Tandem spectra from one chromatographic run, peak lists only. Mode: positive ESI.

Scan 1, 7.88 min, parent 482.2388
```text
mz 95.049 intensity 487
mz 107.086 intensity 448
mz 119.086 intensity 439
mz 135.080 intensity 476
mz 173.096 intensity 450
mz 295.133 intensity 514
mz 299.128 intensity 478
mz 309.148 intensity 495
mz 313.144 intensity 461
mz 327.123 intensity 498
mz 327.159 intensity 669
mz 337.143 intensity 442
mz 341.139 intensity 437
mz 355.117 intensity 453
mz 355.155 intensity 681
mz 369.170 intensity 725
mz 373.125 intensity 421
mz 373.168 intensity 550
mz 383.149 intensity 427
mz 387.142 intensity 443
mz 387.181 intensity 985
mz 397.163 intensity 561
mz 415.178 intensity 999
mz 429.187 intensity 431
mz 433.144 intensity 555
mz 433.195 intensity 891
mz 447.205 intensity 679
mz 465.222 intensity 516
```

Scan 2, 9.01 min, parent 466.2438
```text
mz 93.070 intensity 382
mz 95.085 intensity 354
mz 104.107 intensity 530
mz 105.070 intensity 375
mz 107.086 intensity 444
mz 109.065 intensity 374
mz 119.086 intensity 348
mz 133.101 intensity 336
mz 135.081 intensity 374
mz 149.096 intensity 325
mz 161.096 intensity 334
mz 184.074 intensity 545
mz 255.139 intensity 323
mz 283.133 intensity 339
mz 297.149 intensity 336
mz 311.164 intensity 484
mz 339.159 intensity 560
mz 343.154 intensity 340
mz 353.175 intensity 355
mz 357.170 intensity 409
mz 371.185 intensity 829
mz 385.166 intensity 358
mz 389.200 intensity 349
mz 399.179 intensity 623
mz 403.214 intensity 321
mz 417.195 intensity 999
mz 431.204 intensity 640
mz 449.220 intensity 579
```

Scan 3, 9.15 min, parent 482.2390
```text
mz 93.070 intensity 484
mz 95.086 intensity 503
mz 97.065 intensity 487
mz 105.070 intensity 506
mz 107.086 intensity 640
mz 109.065 intensity 568
mz 119.086 intensity 614
mz 121.101 intensity 474
mz 133.101 intensity 511
mz 135.081 intensity 645
mz 159.117 intensity 480
mz 161.096 intensity 480
mz 215.107 intensity 556
mz 281.154 intensity 504
mz 295.133 intensity 562
mz 313.144 intensity 493
mz 327.159 intensity 528
mz 341.138 intensity 519
mz 341.171 intensity 470
mz 355.154 intensity 873
mz 373.165 intensity 691
mz 387.179 intensity 687
mz 401.156 intensity 481
mz 405.192 intensity 616
mz 415.165 intensity 543
mz 415.222 intensity 578
mz 433.184 intensity 999
mz 447.192 intensity 497
```

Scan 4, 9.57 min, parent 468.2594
```text
mz 81.070 intensity 676
mz 95.086 intensity 611
mz 104.107 intensity 514
mz 105.070 intensity 491
mz 107.086 intensity 616
mz 119.086 intensity 590
mz 131.086 intensity 483
mz 133.101 intensity 686
mz 135.080 intensity 495
mz 145.101 intensity 469
mz 155.011 intensity 480
mz 159.081 intensity 743
mz 161.096 intensity 564
mz 173.096 intensity 497
mz 184.074 intensity 603
mz 239.145 intensity 675
mz 267.138 intensity 593
mz 299.164 intensity 464
mz 314.277 intensity 949
mz 341.175 intensity 711
mz 359.186 intensity 554
mz 373.201 intensity 635
mz 378.147 intensity 475
mz 387.181 intensity 596
mz 401.196 intensity 721
mz 414.123 intensity 525
mz 419.213 intensity 999
mz 450.101 intensity 543
```

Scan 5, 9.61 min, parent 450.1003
```text
mz 81.070 intensity 438
mz 93.070 intensity 576
mz 95.086 intensity 483
mz 105.070 intensity 460
mz 107.086 intensity 574
mz 109.065 intensity 466
mz 109.101 intensity 426
mz 119.086 intensity 572
mz 123.080 intensity 459
mz 133.101 intensity 589
mz 135.080 intensity 516
mz 145.101 intensity 477
mz 149.096 intensity 476
mz 157.101 intensity 473
mz 159.081 intensity 585
mz 159.117 intensity 494
mz 161.096 intensity 455
mz 295.169 intensity 450
mz 323.165 intensity 576
mz 327.160 intensity 454
mz 341.175 intensity 522
mz 355.191 intensity 642
mz 369.170 intensity 421
mz 373.203 intensity 426
mz 383.185 intensity 593
mz 401.200 intensity 999
mz 415.207 intensity 484
mz 433.223 intensity 570
```

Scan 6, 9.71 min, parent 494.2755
```text
mz 81.070 intensity 567
mz 93.070 intensity 532
mz 95.049 intensity 412
mz 95.086 intensity 608
mz 104.107 intensity 568
mz 105.070 intensity 442
mz 107.086 intensity 722
mz 109.065 intensity 457
mz 109.101 intensity 430
mz 119.086 intensity 608
mz 121.101 intensity 501
mz 123.080 intensity 378
mz 133.101 intensity 607
mz 135.081 intensity 627
mz 145.101 intensity 466
mz 147.081 intensity 346
mz 149.096 intensity 420
mz 151.076 intensity 356
mz 157.101 intensity 442
mz 159.080 intensity 360
mz 161.096 intensity 402
mz 171.117 intensity 424
mz 175.112 intensity 419
mz 184.073 intensity 999
mz 367.190 intensity 452
mz 399.219 intensity 379
mz 427.213 intensity 537
mz 445.231 intensity 595
```

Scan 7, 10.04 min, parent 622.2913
```text
mz 79.055 intensity 168
mz 81.070 intensity 203
mz 93.070 intensity 231
mz 95.049 intensity 294
mz 95.086 intensity 232
mz 97.065 intensity 201
mz 105.070 intensity 250
mz 107.086 intensity 270
mz 109.065 intensity 224
mz 119.086 intensity 285
mz 121.065 intensity 189
mz 121.101 intensity 176
mz 131.086 intensity 186
mz 133.101 intensity 251
mz 135.081 intensity 297
mz 137.096 intensity 182
mz 145.102 intensity 247
mz 147.081 intensity 203
mz 147.117 intensity 176
mz 149.096 intensity 180
mz 157.101 intensity 190
mz 159.117 intensity 190
mz 161.096 intensity 248
mz 173.096 intensity 207
mz 175.112 intensity 186
mz 191.106 intensity 176
mz 524.316 intensity 370
mz 622.291 intensity 999
```

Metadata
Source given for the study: Ocean Environmental Samples
Mass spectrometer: Q Exactive
Study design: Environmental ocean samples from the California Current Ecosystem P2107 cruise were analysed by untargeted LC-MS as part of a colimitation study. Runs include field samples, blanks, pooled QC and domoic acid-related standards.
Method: Q Exactive
Dataset: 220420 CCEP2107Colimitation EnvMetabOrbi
